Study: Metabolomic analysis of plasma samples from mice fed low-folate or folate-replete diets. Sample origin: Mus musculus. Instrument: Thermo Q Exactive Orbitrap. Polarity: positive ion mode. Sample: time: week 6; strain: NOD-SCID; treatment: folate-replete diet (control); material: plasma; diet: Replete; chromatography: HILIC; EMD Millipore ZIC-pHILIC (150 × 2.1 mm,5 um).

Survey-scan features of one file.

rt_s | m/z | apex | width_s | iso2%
444 | 116.103 | 1.1e6 | 11 | -
445 | 75.076 | 4.1e6 | 6 | -
445 | 327.158 | 1.3e6 | 18 | -
446 | 121.081 | 1.8e6 | 6 | -
447 | 731.239 | 2.4e6 | 13 | -
447 | 116.067 | 2.0e6 | 12 | -
450 | 116.071 | 3.3e8 | 12 | -
450 | 122.084 | 6.0e7 | 12 | -
450 | 135.102 | 6.1e6 | 11 | -
450 | 75.076 | 5.5e6 | 8 | -
450 | 219.019 | 1.2e6 | 13 | -
451 | 70.065 | 8.4e6 | 14 | -
451 | 121.081 | 2.2e6 | 8 | -
451 | 117.068 | 1.3e6 | 13 | -
457 | 158.154 | 8.4e6 | 24 | -
457 | 969.142 | 1.3e6 | 11 | -
458 | 189.123 | 4.1e6 | 12 | -
458 | 968.918 | 2.0e6 | 34 | -
459 | 147.044 | 5.0e6 | 6 | -
460 | 968.807 | 2.5e6 | 32 | -
462 | 968.362 | 3.0e6 | 26 | -
462 | 130.068 | 2.9e6 | 7 | -
462 | 968.251 | 1.6e6 | 22 | -
463 | 182.081 | 6.2e7 | 13 | 1
463 | 136.076 | 2.9e7 | 14 | -
463 | 165.055 | 2.4e7 | 14 | -
463 | 123.044 | 9.6e6 | 14 | -
463 | 145.100 | 8.0e6 | 12 | -
463 | 119.049 | 5.6e6 | 14 | -
463 | 147.044 | 5.6e6 | 9 | -
463 | 968.473 | 4.1e6 | 30 | -
464 | 192.109 | 2.1e7 | 13 | -
464 | 170.093 | 1.2e7 | 17 | -
464 | 174.085 | 7.3e6 | 13 | -
464 | 191.105 | 1.4e6 | 12 | -
465 | 127.076 | 1.7e6 | 14 | -
465 | 156.074 | 1.4e6 | 14 | -
466 | 229.155 | 3.8e6 | 13 | -
466 | 970.365 | 2.1e6 | 31 | -
466 | 970.254 | 1.7e6 | 31 | -
466 | 146.081 | 1.5e6 | 11 | -
466 | 873.729 | 1.4e6 | 26 | -
466 | 873.628 | 1.4e6 | 31 | -
466 | 970.142 | 1.1e6 | 32 | -
470 | 970.698 | 2.3e6 | 27 | -
473 | 873.427 | 1.6e6 | 34 | -
473 | 273.108 | 1.2e6 | 19 | -
475 | 970.588 | 2.0e6 | 38 | -
475 | 743.692 | 1.1e6 | 19 | -
475 | 873.829 | 1.1e6 | 14 | -
475 | 875.233 | 1.1e6 | 12 | -
476 | 873.528 | 1.8e6 | 21 | -
477 | 162.113 | 3.1e8 | 12 | 1
477 | 163.110 | 1.1e6 | 12 | -
478 | 160.133 | 2.9e7 | 12 | 1
478 | 873.328 | 1.3e6 | 19 | -
479 | 135.102 | 5.3e6 | 45 | -
479 | 743.641 | 1.1e6 | 12 | -
481 | 146.118 | 3.7e6 | 11 | -
481 | 162.120 | 1.7e6 | 10 | -
483 | 279.101 | 3.1e6 | 11 | -
484 | 743.741 | 1.1e6 | 8 | -
485 | 676.128 | 1.1e6 | 28 | -
485 | 676.219 | 1.1e6 | 13 | -
486 | 244.129 | 1.6e6 | 18 | -
488 | 708.372 | 1.2e6 | 26 | -
490 | 166.053 | 4.2e6 | 5 | -
490 | 203.139 | 2.0e6 | 12 | -
492 | 175.108 | 3.4e6 | 13 | -
492 | 104.071 | 3.0e6 | 14 | -
496 | 188.035 | 2.4e6 | 11 | -
496 | 149.027 | 1.7e6 | 12 | -
497 | 106.086 | 2.0e7 | 6 | -
497 | 166.053 | 1.2e7 | 9 | 4
502 | 247.129 | 3.1e6 | 12 | -
504 | 106.086 | 4.1e7 | 13 | -
504 | 234.077 | 9.6e6 | 58 | -
504 | 88.076 | 3.3e6 | 16 | -
505 | 250.051 | 2.1e6 | 125 | 8
505 | 205.068 | 1.4e6 | 12 | -
512 | 241.129 | 5.4e6 | 9 | -
514 | 203.053 | 6.3e6 | 16 | -
516 | 200.103 | 2.1e6 | 11 | -
516 | 174.087 | 2.0e6 | 12 | -
522 | 302.071 | 1.2e7 | 10 | 3
523 | 301.074 | 3.1e6 | 10 | -
525 | 386.146 | 1.1e7 | 9 | 4
525 | 385.150 | 2.8e6 | 9 | -
525 | 145.050 | 1.3e6 | 8 | -
525 | 713.065 | 1.2e6 | 8 | -
525 | 191.103 | 1.2e6 | 13 | -
525 | 338.050 | 1.2e6 | 8 | -
526 | 156.077 | 8.2e6 | 3 | -
526 | 198.097 | 7.2e6 | 7 | -
526 | 282.118 | 4.0e6 | 9 | -
526 | 252.108 | 3.9e6 | 9 | -
526 | 180.087 | 3.2e6 | 8 | -
526 | 85.028 | 1.3e6 | 8 | -
528 | 212.095 | 1.2e8 | 78 | 5
529 | 110.071 | 6.4e6 | 3 | -
530 | 120.066 | 7.1e7 | 9 | 1
530 | 203.053 | 3.9e7 | 7 | -
530 | 102.055 | 1.9e7 | 9 | -
530 | 74.060 | 1.1e7 | 9 | -
530 | 125.076 | 8.2e6 | 9 | -
530 | 244.079 | 4.0e6 | 6 | -
530 | 407.075 | 2.8e6 | 13 | -
530 | 107.065 | 1.9e6 | 9 | -
531 | 488.178 | 2.3e6 | 13 | -
531 | 78.067 | 1.8e6 | 9 | -
531 | 250.051 | 1.5e6 | 33 | -
531 | 759.213 | 1.2e6 | 8 | -
532 | 787.760 | 1.1e6 | 17 | -
533 | 164.091 | 1.8e6 | 15 | -
534 | 156.077 | 1.8e8 | 20 | -
534 | 165.088 | 7.8e7 | 13 | -
534 | 110.071 | 2.5e7 | 9 | -
534 | 135.102 | 6.0e6 | 24 | -
534 | 132.071 | 4.8e6 | 9 | -
534 | 164.085 | 3.5e6 | 20 | -
534 | 178.059 | 1.9e6 | 12 | -
534 | 132.070 | 1.9e6 | 7 | -
534 | 157.074 | 1.8e6 | 18 | -
534 | 446.159 | 1.3e6 | 14 | -
534 | 95.060 | 1.1e6 | 115 | -
536 | 258.110 | 1.3e8 | 14 | 1
536 | 118.079 | 1.8e7 | 18 | -
536 | 336.087 | 1.2e6 | 13 | -
537 | 132.081 | 4.7e6 | 14 | -
537 | 280.092 | 4.0e6 | 10 | -
537 | 132.036 | 3.7e6 | 10 | -
537 | 132.118 | 2.4e6 | 8 | -
537 | 787.912 | 1.4e6 | 5 | -
537 | 750.345 | 1.3e6 | 17 | -
538 | 90.055 | 4.6e7 | 8 | -
538 | 787.712 | 2.0e6 | 9 | -
538 | 750.392 | 1.3e6 | 12 | -
538 | 743.689 | 1.2e6 | 12 | -
538 | 829.065 | 1.1e6 | 6 | -
539 | 132.077 | 9.6e8 | 12 | -
539 | 133.074 | 1.1e7 | 10 | -
539 | 114.066 | 4.0e6 | 10 | -
539 | 263.146 | 2.7e6 | 9 | -
539 | 343.164 | 2.2e6 | 15 | -
539 | 787.963 | 1.1e6 | 17 | -
539 | 750.583 | 1.1e6 | 18 | -
540 | 133.080 | 4.4e7 | 9 | -
541 | 441.162 | 4.5e6 | 14 | -
541 | 132.038 | 2.6e6 | 9 | -
541 | 829.275 | 1.2e6 | 10 | -
543 | 101.060 | 1.1e6 | 267 | -
544 | 90.055 | 5.0e7 | 8 | -
544 | 132.066 | 1.4e7 | 9 | -
544 | 94.062 | 2.4e6 | 10 | -
544 | 458.167 | 2.4e6 | 12 | -
545 | 129.066 | 1.8e6 | 9 | -
545 | 318.129 | 1.2e6 | 17 | -
545 | 716.375 | 1.1e6 | 8 | -
547 | 391.101 | 1.8e7 | 18 | -
547 | 390.105 | 4.6e6 | 17 | -
547 | 616.175 | 2.5e6 | 22 | -
548 | 203.053 | 6.1e7 | 13 | 1
548 | 307.026 | 5.8e6 | 15 | -
548 | 244.079 | 4.5e6 | 12 | -
548 | 281.030 | 2.3e6 | 15 | -
548 | 230.096 | 2.0e6 | 12 | -
548 | 306.030 | 1.5e6 | 13 | -
549 | 198.097 | 1.3e6 | 13 | -
551 | 234.077 | 9.5e6 | 18 | -
551 | 386.146 | 7.5e6 | 10 | -
551 | 304.150 | 5.3e6 | 9 | -
551 | 385.149 | 1.8e6 | 10 | -
552 | 309.129 | 6.2e6 | 9 | -
553 | 169.058 | 4.8e6 | 3 | -
554 | 750.439 | 1.7e6 | 6 | -
556 | 151.048 | 4.3e6 | 9 | -
556 | 189.123 | 2.1e6 | 10 | -
556 | 229.118 | 1.8e6 | 13 | -
556 | 147.070 | 1.6e6 | 13 | -
556 | 331.111 | 1.2e6 | 9 | -
558 | 169.058 | 2.1e7 | 8 | -
558 | 152.032 | 2.5e6 | 9 | -
558 | 185.032 | 1.4e6 | 8 | -
558 | 750.295 | 1.4e6 | 6 | -
559 | 130.050 | 3.0e8 | 15 | 1
559 | 131.053 | 1.7e7 | 15 | -
559 | 147.071 | 2.0e6 | 13 | -
559 | 147.123 | 1.1e6 | 13 | -
560 | 171.076 | 5.7e6 | 15 | -
561 | 147.076 | 2.7e8 | 15 | 1
561 | 84.044 | 2.3e7 | 15 | -
561 | 101.071 | 7.5e6 | 15 | -
562 | 130.045 | 2.6e6 | 12 | -
562 | 148.073 | 2.5e6 | 13 | -
562 | 130.054 | 2.4e6 | 14 | -
562 | 762.244 | 1.3e6 | 15 | -
562 | 130.089 | 1.3e6 | 7 | -
562 | 190.119 | 1.3e6 | 14 | -
562 | 131.047 | 1.2e6 | 13 | -
562 | 311.123 | 1.2e6 | 12 | -
564 | 135.102 | 5.7e6 | 28 | -
564 | 750.490 | 1.1e6 | 6 | -
568 | 126.022 | 4.1e7 | 13 | 5
568 | 146.980 | 2.2e6 | 27 | -
569 | 251.036 | 1.3e6 | 12 | -
570 | 133.061 | 6.0e6 | 10 | -
570 | 773.074 | 1.4e6 | 13 | -
571 | 176.103 | 1.3e6 | 12 | -
571 | 523.048 | 1.1e6 | 14 | -
575 | 155.043 | 1.5e6 | 13 | -
580 | 227.114 | 2.1e6 | 12 | -
583 | 219.098 | 6.3e6 | 11 | -
584 | 203.053 | 1.8e6 | 14 | -
586 | 234.077 | 7.0e6 | 20 | -
587 | 250.051 | 1.8e6 | 18 | -
587 | 399.144 | 1.5e6 | 12 | -
587 | 204.134 | 1.2e6 | 21 | -
588 | 106.050 | 9.0e6 | 11 | -
588 | 175.071 | 2.1e6 | 9 | -
588 | 288.074 | 1.2e6 | 11 | -
588 | 76.039 | 1.1e6 | 9 | -
589 | 118.061 | 5.6e6 | 9 | -
589 | 146.980 | 2.4e6 | 86 | -
589 | 110.057 | 2.0e6 | 9 | -
589 | 88.039 | 1.1e6 | 11 | -
593 | 135.102 | 6.1e6 | 500 | -
594 | 154.074 | 7.3e6 | 11 | -
594 | 148.060 | 6.2e6 | 12 | -
595 | 136.064 | 2.8e6 | 11 | -
596 | 198.085 | 3.1e7 | 13 | 1
596 | 113.071 | 6.1e6 | 12 | -
596 | 116.071 | 2.2e6 | 19 | -
596 | 115.087 | 1.8e6 | 12 | -
596 | 114.055 | 1.3e6 | 12 | -
597 | 159.076 | 1.3e8 | 14 | 1
597 | 176.103 | 1.0e8 | 13 | 1
597 | 184.073 | 5.3e6 | 21 | -
597 | 214.059 | 3.4e6 | 14 | 10
597 | 373.180 | 1.6e6 | 8 | -
597 | 249.108 | 1.5e6 | 11 | -
597 | 220.067 | 1.3e6 | 13 | -
597 | 70.065 | 1.2e6 | 13 | -
597 | 133.097 | 1.1e6 | 12 | -
606 | 162.076 | 1.3e7 | 11 | -
606 | 144.066 | 6.7e6 | 11 | -
607 | 139.055 | 1.9e6 | 11 | -
610 | 243.109 | 1.8e6 | 12 | -
613 | 156.077 | 7.5e6 | 31 | -
614 | 233.915 | 1.1e6 | 76 | -
615 | 286.151 | 2.0e6 | 12 | -
619 | 144.982 | 5.4e6 | 108 | -
619 | 298.101 | 2.6e6 | 11 | -
620 | 276.119 | 1.7e7 | 11 | 2
621 | 104.107 | 9.5e7 | 13 | -
621 | 105.110 | 5.3e6 | 13 | -
621 | 205.082 | 3.6e6 | 9 | -
621 | 212.043 | 1.4e6 | 9 | -
623 | 305.145 | 2.8e6 | 9 | -
627 | 250.051 | 1.6e6 | 40 | -
636 | 262.140 | 1.5e6 | 11 | -
636 | 309.165 | 1.2e6 | 12 | -
638 | 235.092 | 3.1e6 | 9 | -
639 | 241.031 | 4.3e6 | 14 | 9
639 | 263.013 | 1.5e6 | 12 | -
639 | 245.038 | 1.4e6 | 14 | -
639 | 249.045 | 1.1e6 | 13 | -
645 | 276.155 | 8.0e6 | 8 | -
647 | 262.103 | 1.8e6 | 8 | -
670 | 337.171 | 2.7e6 | 11 | -
674 | 309.165 | 1.6e6 | 12 | -
683 | 254.161 | 2.6e6 | 26 | -
688 | 203.150 | 7.2e6 | 17 | -
694 | 427.094 | 5.6e6 | 11 | 7
699 | 370.073 | 2.1e6 | 12 | 8
701 | 304.161 | 6.6e6 | 11 | -
702 | 276.155 | 5.1e6 | 11 | -
717 | 157.170 | 1.1e6 | 56 | -
724 | 619.165 | 1.3e6 | 11 | 12
725 | 613.157 | 1.2e6 | 11 | -
725 | 147.113 | 1.1e6 | 17 | -
725 | 130.086 | 1.1e6 | 19 | -
726 | 234.077 | 2.4e6 | 66 | 5
734 | 189.160 | 2.9e6 | 15 | -
746 | 210.061 | 1.1e6 | 8 | -
751 | 215.016 | 7.4e6 | 9 | -
753 | 191.139 | 8.5e6 | 13 | -
753 | 160.076 | 2.7e6 | 35 | -
756 | 133.097 | 8.9e6 | 19 | -
756 | 116.071 | 7.4e6 | 19 | -
758 | 115.087 | 1.9e6 | 18 | -
761 | 189.135 | 1.1e6 | 17 | -
767 | 137.071 | 3.0e6 | 19 | -
772 | 234.077 | 2.1e6 | 48 | -
773 | 161.128 | 4.3e6 | 16 | 2
811 | 169.095 | 2.0e6 | 25 | -
811 | 191.077 | 1.3e6 | 29 | -
817 | 147.113 | 3.2e7 | 23 | -
817 | 130.086 | 2.6e7 | 23 | 1
818 | 155.127 | 2.8e6 | 12 | -
818 | 84.081 | 2.7e6 | 22 | -
820 | 137.103 | 2.2e6 | 22 | -
846 | 175.119 | 7.8e7 | 21 | -
848 | 197.101 | 1.6e6 | 19 | -
848 | 158.092 | 1.3e6 | 21 | -
850 | 185.127 | 1.5e7 | 22 | -
850 | 176.116 | 1.1e6 | 21 | -
960 | 171.113 | 1.2e6 | 199 | -
1041 | 144.982 | 1.5e6 | 260 | -
1045 | 212.095 | 3.4e7 | 152 | 5
1050 | 128.953 | 2.7e6 | 38 | -
1051 | 250.051 | 1.8e6 | 116 | -
1058 | 234.077 | 5.9e6 | 168 | -
1061 | 128.953 | 1.1e7 | 7 | -
1068 | 166.975 | 1.1e6 | 29 | -
1070 | 128.991 | 1.3e6 | 9 | -
1071 | 128.948 | 2.1e6 | 9 | -
1073 | 213.146 | 1.9e6 | 23 | -
1074 | 130.958 | 2.7e6 | 8 | -
1074 | 128.915 | 1.7e6 | 8 | -
1075 | 508.846 | 5.3e6 | 15 | -
1075 | 570.846 | 3.6e6 | 16 | -
1075 | 654.828 | 3.0e6 | 15 | -
1075 | 499.828 | 1.5e6 | 13 | -
1075 | 128.960 | 1.5e6 | 18 | -
1075 | 398.884 | 1.4e6 | 16 | -
1075 | 605.792 | 1.4e6 | 14 | -
1075 | 716.828 | 1.4e6 | 15 | -
1075 | 435.855 | 1.4e6 | 16 | -
1076 | 274.910 | 9.3e7 | 17 | 2
1076 | 380.874 | 3.0e7 | 16 | 2
1076 | 446.846 | 2.3e7 | 15 | 3
1076 | 424.864 | 8.6e6 | 15 | 3
1076 | 402.882 | 7.3e6 | 17 | 4
1076 | 530.828 | 4.6e6 | 15 | 4
1076 | 592.828 | 4.1e6 | 16 | 5
1076 | 358.892 | 4.1e6 | 17 | -
1076 | 486.864 | 3.9e6 | 16 | -
1076 | 636.791 | 3.3e6 | 14 | -
1076 | 420.866 | 3.1e6 | 15 | -
1076 | 354.895 | 2.6e6 | 16 | -
1076 | 698.791 | 2.3e6 | 14 | -
1076 | 632.846 | 1.9e6 | 15 | -
1076 | 738.810 | 1.6e6 | 15 | -
1076 | 541.819 | 1.6e6 | 14 | -
1076 | 581.837 | 1.3e6 | 13 | -
1076 | 466.841 | 1.3e6 | 13 | -
1076 | 906.774 | 1.3e6 | 14 | -
1076 | 550.838 | 1.2e6 | 13 | -
1076 | 413.859 | 1.2e6 | 14 | -
1077 | 128.953 | 3.9e8 | 21 | 1
1077 | 234.918 | 9.3e7 | 18 | 2
1077 | 340.881 | 4.8e7 | 17 | -
1077 | 486.838 | 1.4e7 | 15 | 6
1077 | 552.811 | 1.2e7 | 15 | 3
1077 | 318.900 | 8.5e6 | 17 | 2
1077 | 314.902 | 6.5e6 | 16 | -
1077 | 592.802 | 5.4e6 | 15 | -
1077 | 658.773 | 5.4e6 | 14 | 4
1077 | 252.928 | 4.4e6 | 18 | -
1077 | 296.918 | 4.3e6 | 17 | -
1077 | 614.809 | 3.3e6 | 15 | -
1077 | 464.882 | 2.9e6 | 17 | -
1077 | 676.809 | 2.8e6 | 15 | -
1077 | 698.764 | 1.7e6 | 15 | -
1077 | 548.865 | 1.5e6 | 16 | -
1077 | 822.792 | 1.5e6 | 14 | -
1077 | 782.773 | 1.4e6 | 14 | -
1077 | 804.757 | 1.3e6 | 14 | -
1077 | 519.839 | 1.2e6 | 13 | -
1077 | 760.791 | 1.2e6 | 14 | -
1077 | 742.756 | 1.1e6 | 13 | -
1078 | 168.946 | 2.9e7 | 20 | -
1078 | 157.083 | 2.7e6 | 22 | -
1078 | 764.736 | 2.1e6 | 13 | -
1078 | 720.773 | 1.7e6 | 15 | -
1078 | 212.936 | 1.3e6 | 18 | -
1078 | 844.773 | 1.1e6 | 12 | -
1079 | 208.938 | 6.9e6 | 18 | -
1079 | 128.948 | 2.7e6 | 14 | -
1081 | 128.993 | 1.7e6 | 13 | -
1081 | 128.915 | 1.2e6 | 12 | -
1082 | 128.949 | 2.3e6 | 13 | -
1083 | 212.033 | 2.6e6 | 29 | -
1092 | 135.102 | 5.5e6 | 131 | -
1095 | 258.936 | 1.7e6 | 13 | -
1095 | 324.908 | 1.1e6 | 13 | -
1097 | 112.980 | 2.3e6 | 16 | -
1103 | 144.927 | 7.9e6 | 18 | 7
1108 | 160.901 | 5.6e6 | 17 | 14
1109 | 94.930 | 1.5e6 | 16 | -
1110 | 176.875 | 2.3e6 | 15 | -
1116 | 250.051 | 8.9e6 | 53 | 8
1136 | 118.086 | 1.1e6 | 81 | -
1169 | 171.113 | 1.2e6 | 86 | -
1181 | 171.113 | 1.4e6 | 26 | -
1192 | 212.095 | 4.1e7 | 86 | 5
1193 | 234.077 | 6.7e6 | 69 | 5
1193 | 118.086 | 1.1e6 | 35 | -
